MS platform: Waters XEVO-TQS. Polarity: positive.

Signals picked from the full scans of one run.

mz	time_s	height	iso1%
147.834	362	5.5e6	-
359.782	362	4.7e6	-
73.931	362	4.6e6	-
184.399	362	4.5e6	-
337.052	362	3.7e6	-
146.937	364	8.6e7	-
146.489	364	6.0e7	-
59.137	364	5.5e7	-
58.817	364	5.4e7	-
59.265	364	4.7e7	-
144.312	364	2.2e7	-
56.127	364	2.0e7	-
146.297	364	1.8e7	-
55.935	364	1.8e7	-
55.871	364	1.8e7	-
60.290	364	1.7e7	-
55.743	364	1.6e7	-
56.319	364	1.4e7	-
55.615	364	1.4e7	-
144.248	364	1.4e7	-
146.169	364	1.4e7	-
359.526	364	1.4e7	-
145.657	364	1.2e7	-
145.913	364	1.2e7	-
145.785	364	1.1e7	-
83.153	364	1.0e7	-
235.947	364	9.9e6	-
279.425	364	9.8e6	-
234.154	364	9.4e6	-
56.383	364	9.3e6	-
227.046	364	9.2e6	-
227.495	364	7.9e6	-
227.431	364	7.9e6	-
58.369	364	7.8e6	-
74.251	364	7.4e6	-
147.706	364	6.2e6	-
74.187	364	5.7e6	-
73.995	364	5.6e6	-
147.962	364	5.5e6	-
55.423	364	4.7e6	-
143.415	364	4.1e6	-
453.709	364	4.1e6	-
453.773	364	3.8e6	-
111.075	364	3.6e6	-
146.809	366	8.5e7	-
58.753	366	5.1e7	-
59.393	366	3.4e7	-
147.450	366	3.3e7	-
146.361	366	2.2e7	-
56.063	366	1.8e7	-
59.842	366	1.7e7	-
56.191	366	1.7e7	-
55.679	366	1.6e7	-
146.233	366	1.5e7	-
146.041	366	1.3e7	-
145.721	366	1.3e7	-
59.521	366	1.2e7	-
60.354	366	1.2e7	-
234.026	366	1.0e7	-
233.962	366	9.9e6	-
236.011	366	9.7e6	-
233.770	366	9.6e6	-
227.367	366	9.4e6	-
236.139	366	8.9e6	-
83.089	366	8.3e6	-
226.854	366	7.4e6	-
359.590	366	7.4e6	-
82.705	366	6.5e6	-
82.769	366	6.1e6	-
74.315	366	5.7e6	-
183.887	366	5.2e6	-
128.494	366	4.8e6	-
142.775	366	4.6e6	-
143.928	366	3.7e6	-
149.947	366	3.6e6	-
146.681	368	8.1e7	-
146.617	368	7.7e7	-
59.073	368	5.7e7	-
145.465	368	5.7e7	-
58.945	368	5.5e7	-
59.201	368	5.1e7	-
58.689	368	4.7e7	-
59.329	368	4.4e7	-
145.529	368	3.0e7	-
60.162	368	1.8e7	-
55.999	368	1.8e7	-
60.034	368	1.8e7	-
59.970	368	1.8e7	-
55.807	368	1.7e7	-
60.098	368	1.7e7	-
60.226	368	1.7e7	-
147.514	368	1.7e7	-
59.778	368	1.6e7	-
146.105	368	1.3e7	-
145.849	368	1.2e7	-
279.489	368	9.0e6	-
236.203	368	8.6e6	-
226.982	368	8.6e6	-
144.120	368	8.2e6	-
227.559	368	7.6e6	-
